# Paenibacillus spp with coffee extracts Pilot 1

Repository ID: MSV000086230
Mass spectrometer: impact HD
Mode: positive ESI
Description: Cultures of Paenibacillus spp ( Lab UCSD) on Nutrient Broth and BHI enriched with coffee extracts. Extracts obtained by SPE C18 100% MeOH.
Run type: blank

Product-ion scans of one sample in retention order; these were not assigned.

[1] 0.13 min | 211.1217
[70.021,598]
[71.025,35]
[72.000,82]
[72.892,45]
[82.023,84]
[84.039,46]
[86.056,243]
[98.021,418]
[98.937,37]
[110.026,34]
[111.991,52]
[114.056,323]
[115.059,36]
[126.043,38]
[127.051,64]
[130.930,65]
[132.925,84]
[134.028,73]
[137.040,47]
[138.096,748]
[139.102,51]
[140.109,37]
[148.946,62]
[150.939,90]
[153.036,165]
[154.044,999]
[155.050,114]
[155.123,179]
[156.127,41]
[166.096,70]
[167.126,43]
[183.124,361]
[184.128,59]
[194.091,103]
[209.106,86]
[211.121,986]

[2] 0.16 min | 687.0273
[130.969,239]
[148.982,357]
[166.993,240]
[327.109,87]
[331.107,135]
[345.116,91]
[376.695,47]
[377.002,75]
[386.014,113]
[540.011,62]
[602.017,232]
[622.028,999]
[623.035,200]
[679.981,51]

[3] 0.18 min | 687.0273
[112.954,52]
[130.969,436]
[148.982,361]
[166.996,168]
[211.119,62]
[331.112,57]
[345.121,244]
[377.002,105]
[386.017,110]
[410.950,52]
[480.023,56]
[539.993,59]
[602.025,169]
[603.030,55]
[622.028,999]
[623.033,218]
[657.989,94]
[677.981,66]

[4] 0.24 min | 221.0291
[71.906,32]
[82.957,45]
[98.937,999]
[99.942,38]
[100.971,330]
[101.974,42]
[102.929,35]
[102.970,40]
[116.951,584]
[118.984,837]
[119.985,58]
[120.984,85]
[134.965,353]
[136.998,862]
[137.999,172]
[138.996,112]
[142.001,38]
[142.989,51]
[145.958,33]
[152.978,171]
[154.958,48]
[154.992,37]
[160.982,35]
[161.005,46]
[163.971,49]
[172.969,94]
[176.050,37]
[179.000,118]
[180.017,34]
[181.984,33]
[194.992,36]
[196.973,127]
[197.009,35]
[214.982,44]
[215.001,34]
[216.977,53]

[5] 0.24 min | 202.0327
[71.909,12]
[82.956,85]
[83.960,15]
[98.938,349]
[99.940,11]
[100.970,445]
[101.971,64]
[102.932,12]
[102.968,48]
[110.968,36]
[112.973,11]
[116.951,180]
[117.954,13]
[118.932,32]
[118.985,999]
[119.986,117]
[120.982,80]
[128.930,10]
[134.964,112]
[136.998,914]
[137.999,117]
[138.996,92]
[142.002,15]
[143.003,26]
[145.005,11]
[146.944,15]
[152.978,79]
[160.019,29]
[161.004,29]
[162.007,10]
[163.015,11]
[170.990,18]
[179.015,61]

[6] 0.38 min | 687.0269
[130.968,294]
[148.981,305]
[149.986,68]
[166.996,110]
[219.093,47]
[343.088,47]
[377.009,99]
[428.989,51]
[582.016,58]
[602.027,213]
[603.023,60]
[622.029,999]
[623.030,204]
[639.953,47]
[677.985,63]
[679.983,68]

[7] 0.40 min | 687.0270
[130.971,143]
[148.982,107]
[166.996,274]
[233.105,58]
[319.087,48]
[331.107,99]
[375.998,53]
[377.004,103]
[540.007,75]
[602.021,427]
[622.030,999]
[623.035,231]
[657.985,44]
[677.986,55]

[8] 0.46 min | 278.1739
[91.015,209]
[98.937,999]
[105.032,229]
[112.956,35]
[115.019,50]
[116.951,598]
[117.035,230]
[129.037,93]
[134.964,356]
[138.032,62]
[141.037,40]
[148.992,90]
[150.939,90]
[152.976,164]
[155.056,124]
[156.060,41]
[158.968,42]
[167.944,35]
[176.980,92]
[178.050,200]
[179.059,164]
[191.061,369]
[192.067,113]
[193.075,55]
[194.996,81]
[195.062,100]
[203.061,132]
[204.068,140]
[205.076,260]
[206.080,56]
[217.079,35]
[218.086,270]
[233.112,338]
[234.116,46]
[235.046,60]
[278.174,142]

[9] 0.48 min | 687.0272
[130.969,166]
[148.983,376]
[166.996,269]
[345.116,78]
[377.008,110]
[478.932,70]
[602.019,206]
[603.010,54]
[622.028,999]
[623.031,254]
[641.001,67]
[678.000,95]
[679.976,60]

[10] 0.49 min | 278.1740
[84.038,45]
[91.015,199]
[98.937,999]
[99.942,45]
[105.033,271]
[115.020,41]
[116.951,606]
[117.035,251]
[129.037,149]
[132.926,38]
[134.964,460]
[148.993,163]
[150.940,104]
[152.978,237]
[155.057,148]
[158.967,59]
[159.007,39]
[168.952,40]
[176.982,155]
[178.051,162]
[179.059,139]
[191.061,504]
[192.067,99]
[193.075,93]
[194.993,108]
[195.063,90]
[203.062,72]
[204.069,155]
[205.076,234]
[206.083,37]
[217.078,64]
[218.086,297]
[219.092,38]
[233.111,265]
[234.116,50]
[278.173,65]

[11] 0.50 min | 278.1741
[84.040,41]
[91.015,212]
[92.015,35]
[98.937,999]
[103.020,32]
[105.033,227]
[116.951,527]
[117.035,212]
[129.036,96]
[130.969,32]
[134.965,406]
[138.035,34]
[141.039,38]
[148.992,126]
[150.938,109]
[152.976,189]
[155.057,160]
[158.970,56]
[176.981,60]
[178.053,82]
[179.058,101]
[190.056,39]
[191.062,366]
[192.067,131]
[194.993,108]
[195.065,100]
[203.061,119]
[204.071,109]
[205.078,199]
[206.082,57]
[218.088,259]
[219.091,56]
[233.112,299]
[234.115,62]
[252.956,40]
[278.171,115]

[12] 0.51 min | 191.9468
[69.001,37]
[83.019,100]
[98.022,21]
[98.938,47]
[109.004,34]
[110.035,335]
[111.020,22]
[116.950,25]
[123.008,156]
[130.969,29]
[132.926,20]
[138.035,999]
[148.982,16]
[150.939,28]
[152.976,12]

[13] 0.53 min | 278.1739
[91.014,134]
[98.937,999]
[105.033,187]
[106.038,29]
[115.018,47]
[116.951,520]
[117.035,246]
[129.038,67]
[132.927,37]
[134.965,348]
[138.034,39]
[141.038,34]
[148.993,119]
[150.942,58]
[152.978,162]
[155.057,141]
[158.968,70]
[176.982,37]
[178.051,37]
[179.059,146]
[190.053,38]
[191.061,276]
[192.067,74]
[193.076,36]
[194.993,86]
[195.064,68]
[203.062,93]
[204.070,79]
[205.078,185]
[206.083,54]
[215.005,31]
[218.087,239]
[219.094,29]
[233.111,239]
[234.116,40]
[278.176,69]

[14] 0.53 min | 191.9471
[69.000,25]
[83.020,65]
[98.021,23]
[98.938,39]
[109.004,39]
[110.035,310]
[116.951,18]
[123.008,179]
[130.970,15]
[132.926,25]
[138.035,999]
[150.939,22]
[180.040,10]

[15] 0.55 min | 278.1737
[91.014,257]
[92.019,40]
[98.937,999]
[105.033,208]
[115.021,49]
[116.951,572]
[117.035,286]
[117.955,36]
[129.036,66]
[132.926,29]
[134.964,390]
[138.037,32]
[148.994,119]
[152.978,239]
[155.057,129]
[156.058,31]
[158.967,64]
[176.982,102]
[178.050,97]
[179.058,160]
[191.060,305]
[192.066,80]
[193.077,59]
[194.991,54]
[195.063,79]
[203.061,61]
[204.068,82]
[205.079,204]
[206.081,32]
[217.079,64]
[218.087,220]
[219.090,44]
[233.112,267]
[234.115,52]
[235.046,52]
[278.172,107]

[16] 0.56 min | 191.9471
[69.000,21]
[72.893,17]
[83.019,63]
[98.022,20]
[98.937,25]
[109.003,71]
[110.035,320]
[111.019,15]
[112.954,10]
[116.951,19]
[123.009,208]
[130.968,17]
[132.925,21]
[134.964,16]
[135.035,12]
[136.015,11]
[138.035,999]
[148.985,16]
[150.940,31]

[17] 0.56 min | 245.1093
[70.022,114]
[91.015,86]
[98.022,276]
[98.938,190]
[99.023,69]
[100.969,58]
[103.016,118]
[116.950,113]
[118.982,66]
[120.047,643]
[121.052,65]
[134.964,102]
[137.007,72]
[150.943,78]
[153.037,79]
[154.044,999]
[161.004,55]
[172.083,126]
[181.003,75]
[200.956,72]
[217.115,57]
[226.944,55]

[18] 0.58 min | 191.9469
[69.000,19]
[72.892,11]
[81.003,19]
[83.019,73]
[90.907,12]
[98.022,17]
[98.937,40]
[109.003,65]
[110.035,291]
[111.020,36]
[116.953,11]
[123.009,224]
[130.967,11]
[132.927,28]
[134.965,11]
[138.035,999]
[148.943,14]
[148.981,23]
[150.941,21]
[152.979,18]

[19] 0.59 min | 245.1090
[70.023,58]
[98.022,230]
[98.937,348]
[102.930,76]
[103.018,105]
[110.036,52]
[116.951,176]
[118.984,162]
[120.047,999]
[121.050,76]
[125.036,69]
[131.016,63]
[134.963,110]
[138.036,54]
[150.939,67]
[153.036,123]
[154.043,699]
[163.004,107]
[172.085,141]
[200.957,92]
[245.109,70]

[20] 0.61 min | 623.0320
[269.920,46]
[287.932,52]
[289.928,74]
[290.913,44]
[291.924,42]
[329.946,42]
[331.942,137]
[333.938,38]
[351.949,102]
[353.944,54]
[373.955,43]
[393.962,234]
[395.958,43]
[413.969,154]
[415.965,139]
[455.982,210]
[457.978,62]
[475.989,230]
[477.984,375]
[478.984,42]
[540.003,980]
[541.005,115]
[558.015,318]
[559.019,36]
[623.031,999]

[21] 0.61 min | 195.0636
[69.001,16]
[70.021,27]
[83.019,73]
[98.021,25]
[109.003,33]
[110.035,217]
[111.020,19]
[111.039,19]
[123.009,147]
[124.013,14]
[124.079,29]
[132.926,33]
[138.035,999]
[139.037,84]
[141.107,11]
[150.939,45]
[153.036,14]
[154.044,64]
[168.953,10]
[169.106,18]
[195.063,261]

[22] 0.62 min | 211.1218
[70.021,630]
[72.001,41]
[86.056,184]
[97.026,41]
[98.022,288]
[107.013,34]
[110.022,51]
[111.993,42]
[112.998,32]
[113.036,51]
[114.056,416]
[115.059,67]
[117.902,32]
[126.095,37]
[127.054,147]
[130.929,53]
[132.924,65]
[134.966,30]
[137.041,63]
[138.096,627]
[139.098,87]
[148.943,58]
[148.981,31]
[150.026,32]
[150.940,74]
[153.038,111]
[154.044,999]
[155.048,134]
[155.125,83]
[156.128,32]
[166.094,74]
[183.123,385]
[184.126,52]
[194.094,70]
[209.104,46]
[211.121,468]

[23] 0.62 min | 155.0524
[70.021,642]
[70.914,81]
[72.894,455]
[80.008,62]
[82.024,367]
[84.999,150]
[90.910,79]
[98.022,130]
[98.936,55]
[99.054,94]
[108.922,66]
[114.912,61]
[116.947,62]
[125.038,62]
[127.052,352]
[130.032,68]
[132.927,145]
[150.939,313]
[155.052,999]

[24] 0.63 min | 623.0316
[125.958,35]
[269.920,44]
[287.932,38]
[289.929,62]
[290.912,36]
[291.924,43]
[329.946,39]
[331.942,122]
[351.949,87]
[353.945,48]
[373.955,39]
[393.962,228]
[413.969,140]
[415.966,130]
[455.982,179]
[457.978,61]
[475.989,208]
[477.985,360]
[478.983,39]
[540.003,935]
[541.006,104]
[558.014,305]
[559.016,35]
[623.032,999]

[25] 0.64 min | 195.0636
[69.000,18]
[70.021,41]
[72.894,14]
[81.003,12]
[83.019,71]
[98.022,34]
[109.004,38]
[110.035,276]
[111.019,17]
[111.038,22]
[123.009,139]
[124.078,41]
[132.925,40]
[138.035,999]
[139.038,103]
[141.109,10]
[150.939,53]
[153.036,16]
[154.045,67]
[168.953,14]
[169.106,18]
[195.063,286]

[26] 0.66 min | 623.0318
[125.958,42]
[269.920,44]
[287.932,46]
[289.928,70]
[290.912,43]
[291.923,46]
[329.945,38]
[331.941,124]
[333.937,40]
[351.948,93]
[353.945,50]
[373.955,43]
[393.962,237]
[395.957,46]
[413.969,158]
[415.965,143]
[455.981,213]
[457.977,68]
[475.988,218]
[477.984,389]
[478.983,43]
[540.003,972]
[541.006,110]
[558.014,314]
[559.018,39]
[623.031,999]

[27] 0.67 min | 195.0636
[69.000,23]
[70.021,28]
[72.037,11]
[81.003,11]
[83.019,71]
[98.022,27]
[98.938,12]
[109.003,45]
[110.035,260]
[111.020,13]
[111.036,19]
[123.009,143]
[124.079,27]
[132.927,31]
[138.035,999]
[139.037,81]
[150.939,42]
[153.038,13]
[154.044,78]
[168.954,13]
[169.105,27]
[195.063,285]

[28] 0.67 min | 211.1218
[70.021,417]
[72.001,126]
[81.026,29]
[82.023,30]
[86.019,28]
[86.057,230]
[92.982,31]
[96.043,28]
[97.025,29]
[98.022,433]
[110.025,61]
[111.993,54]
[114.056,430]
[115.062,29]
[125.040,48]
[126.009,28]
[127.058,37]
[130.931,48]
[132.926,64]
[137.039,72]
[138.034,29]
[138.096,722]
[139.057,31]
[139.100,90]
[140.112,39]
[148.945,41]
[150.938,93]
[153.036,160]
[154.044,999]
[155.050,91]
[155.124,136]
[166.094,73]
[183.124,405]
[184.127,31]
[194.092,115]
[211.121,650]

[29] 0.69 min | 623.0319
[125.958,37]
[269.920,39]
[287.932,48]
[289.928,71]
[290.912,39]
[291.924,40]
[311.934,39]
[329.946,43]
[331.941,128]
[333.938,41]
[351.949,88]
[353.945,50]
[373.955,45]
[393.962,230]
[395.958,40]
[413.969,142]
[415.965,126]
[455.982,193]
[457.977,65]
[475.988,228]
[477.984,363]
[478.983,38]
[540.003,948]
[541.005,107]
[558.015,304]
[559.017,36]
[623.032,999]

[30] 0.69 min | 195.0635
[69.001,11]
[70.022,32]
[72.893,11]
[81.003,10]
[83.019,70]
[98.022,20]
[98.938,11]
[109.004,36]
[110.035,228]
[111.019,24]
[111.037,20]
[123.009,141]
[124.012,12]
[124.078,34]
[132.925,31]
[138.035,999]
[139.037,101]
[141.109,13]
[150.939,54]
[154.045,77]
[168.952,11]
[169.107,30]
[195.063,251]

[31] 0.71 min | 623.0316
[125.958,40]
[269.920,49]
[287.932,47]
[289.928,71]
[290.912,39]
[291.923,41]
[311.933,36]
[329.945,42]
[331.941,125]
[333.937,39]
[351.948,94]
[352.934,35]
[353.944,52]
[373.955,41]
[393.962,232]
[395.958,44]
[413.970,148]
[415.965,143]
[455.981,201]
[457.978,68]
[475.989,234]
[477.985,375]
[478.984,39]
[540.003,992]
[541.006,110]
[558.015,321]
[559.016,36]
[623.031,999]

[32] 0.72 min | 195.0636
[69.001,15]
[70.021,31]
[72.894,16]
[83.019,62]
[97.003,10]
[98.022,28]
[109.003,46]
[110.035,226]
[111.019,12]
[111.037,11]
[123.009,171]
[124.078,30]
[132.927,35]
[138.035,999]
[139.038,85]
[150.939,45]
[153.036,13]
[154.044,74]
[168.951,13]
[169.105,19]
[195.063,271]

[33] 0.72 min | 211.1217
[70.021,719]
[71.024,29]
[72.001,113]
[72.893,38]
[86.056,129]
[93.029,26]
[98.022,538]
[110.024,77]
[113.040,28]
[114.056,335]
[115.059,29]
[125.037,57]
[126.043,45]
[127.052,49]
[130.934,43]
[130.970,29]
[132.927,34]
[134.027,53]
[137.039,58]
[138.096,738]
[139.100,77]
[148.943,110]
[150.938,61]
[152.048,36]
[153.037,111]
[154.045,999]
[155.048,107]
[155.125,81]
[166.091,47]
[167.097,40]
[168.957,32]
[183.122,379]
[184.126,51]
[194.091,57]
[211.122,519]

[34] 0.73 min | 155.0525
[70.021,459]
[70.916,148]
[72.894,628]
[82.024,516]
[84.999,134]
[90.909,230]
[98.020,60]
[98.937,66]
[99.053,61]
[106.926,54]
[108.922,64]
[116.950,73]
[127.053,291]
[132.926,181]
[150.939,217]
[155.053,999]

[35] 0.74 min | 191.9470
[69.000,23]
[72.893,14]
[83.019,84]
[98.021,22]
[98.937,29]
[109.004,66]
[110.035,307]
[111.021,22]
[123.009,207]
[130.969,14]
[132.925,28]
[134.963,13]
[138.035,999]
[150.939,31]
[152.976,11]
[166.993,10]

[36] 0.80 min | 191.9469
[69.000,11]
[83.019,84]
[97.000,11]
[98.938,44]
[109.003,50]
[110.036,265]
[111.019,12]
[116.951,31]
[123.009,182]
[132.925,14]
[138.034,999]
[148.983,15]
[150.939,26]

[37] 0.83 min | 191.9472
[69.000,15]
[70.021,12]
[83.019,110]
[97.001,33]
[98.023,35]
[98.937,48]
[108.021,11]
[109.003,52]
[110.035,293]
[111.021,18]
[116.950,13]
[123.009,133]
[130.968,11]
[132.929,13]
[138.035,999]
[148.984,11]
[150.940,27]
[152.976,12]
[166.993,12]

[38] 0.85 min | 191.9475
[69.000,22]
[83.019,70]
[98.020,13]
[98.938,41]
[109.003,53]
[110.035,285]
[111.019,21]
[112.956,12]
[116.952,19]
[123.008,195]
[130.970,15]
[132.925,19]
[134.965,13]
[138.035,999]
[148.981,14]
[150.939,22]

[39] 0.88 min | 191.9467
[69.000,17]
[83.019,81]
[98.023,15]
[98.938,49]
[108.019,22]
[109.003,45]
[110.035,253]
[111.019,25]
[114.911,10]
[116.952,15]
[123.009,158]
[130.968,15]
[132.925,14]
[134.965,17]
[138.035,999]
[148.981,14]
[150.939,28]

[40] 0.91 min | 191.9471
[69.000,20]
[72.894,12]
[81.004,15]
[83.020,79]
[98.023,12]
[98.936,24]
[109.003,52]
[110.035,271]
[111.020,16]
[116.952,15]
[123.009,142]
[130.970,13]
[132.924,27]
[138.035,999]
[150.938,17]
[180.038,11]
